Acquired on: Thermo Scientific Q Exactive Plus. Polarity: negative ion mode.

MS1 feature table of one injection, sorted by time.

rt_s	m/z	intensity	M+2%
667	90.6195	2.1e5	-
667	84.0076	1.7e5	-
667	507.2048	1.6e5	-
667	113.3228	1.4e5	-
667	552.2023	1.3e5	-
667	505.2574	1.3e5	-
667	835.5569	1.3e5	-
667	90.7310	1.2e5	-
667	851.5941	1.2e5	-
667	97.4393	1.2e5	-
667	579.3286	1.1e5	-
667	466.2652	1.1e5	-
667	525.2163	1.1e5	-
667	101.8213	1.1e5	-
667	869.5341	9.5e4	-
668	445.1140	6.3e5	-
668	413.2002	4.4e5	-
668	348.1486	3.9e5	-
668	490.2809	1.2e5	-
668	565.2834	8.4e4	-
668	603.2826	1.0e5	-
669	146.9659	6.6e5	-
669	455.2667	1.1e5	-
669	373.1691	9.6e4	-
670	289.0985	9.5e4	-
670	345.1821	1.5e5	-
671	535.1459	4.2e5	5
671	472.2456	1.4e5	-
672	611.3449	7.5e5	8
672	529.2842	2.6e5	-
672	473.2523	1.9e5	-
672	358.1696	1.1e5	-
672	283.1552	1.0e5	-
672	423.2754	3.8e5	-
672	499.3279	2.9e5	17
673	487.2372	9.4e5	4
673	551.3049	3.0e5	6
673	129.9758	1.0e5	-
674	387.2026	1.0e5	-
674	84.9907	8.9e4	-
675	513.3432	7.8e5	6
675	403.2490	2.2e5	-
675	531.2997	1.7e5	-
675	449.2544	1.3e5	-
676	481.3170	3.1e5	-
676	379.0434	2.7e5	-
676	463.3065	2.2e5	-
676	546.2712	9.0e4	-
677	524.2504	2.8e5	-
677	522.2343	2.8e5	-
677	519.2601	2.6e5	-
677	603.2824	1.9e5	-
677	495.3324	1.8e5	-
677	429.1952	1.4e5	-
677	565.2840	9.9e4	-
677	544.2551	9.2e4	-
677	490.2809	6.9e5	-
677	399.1847	5.2e5	-
677	468.2598	5.1e5	-
677	441.2408	4.1e5	35
677	833.5427	2.7e5	-
677	490.2429	2.5e5	-
677	512.2626	1.3e5	-
677	505.1897	1.2e5	-
677	467.2647	1.1e5	-
677	395.2440	1.1e5	-
677	443.2657	9.7e4	-
677	675.3065	8.3e4	-
677	785.3382	8.3e4	-
678	637.3239	5.9e5	11
678	465.3219	2.6e5	-
678	522.3075	2.2e5	-
678	304.1589	1.9e5	-
678	541.2397	1.1e5	-
678	551.1950	1.1e5	-
678	495.2965	1.3e5	-
678	341.1029	1.2e5	-
678	491.1346	1.2e5	-
678	414.2493	1.1e5	-
679	392.2292	3.1e5	-
679	641.3913	2.6e5	-
679	227.1290	1.7e5	-
679	397.2210	1.6e5	-
679	605.2983	1.4e5	-
679	464.2183	8.2e4	-
680	475.2678	4.1e5	-
680	470.2752	2.7e5	-
680	492.2964	2.1e5	-
680	553.3202	1.9e5	23
680	498.3518	9.4e4	-
681	469.0751	5.1e5	-
681	464.0832	4.0e5	-
681	486.0652	3.5e5	-
681	121.0294	2.3e5	-
681	919.3922	2.0e5	-
681	508.0860	1.4e5	-
681	501.0124	1.4e5	-
681	487.3062	1.1e5	-
681	486.1036	9.4e4	-
681	925.5847	8.9e4	-
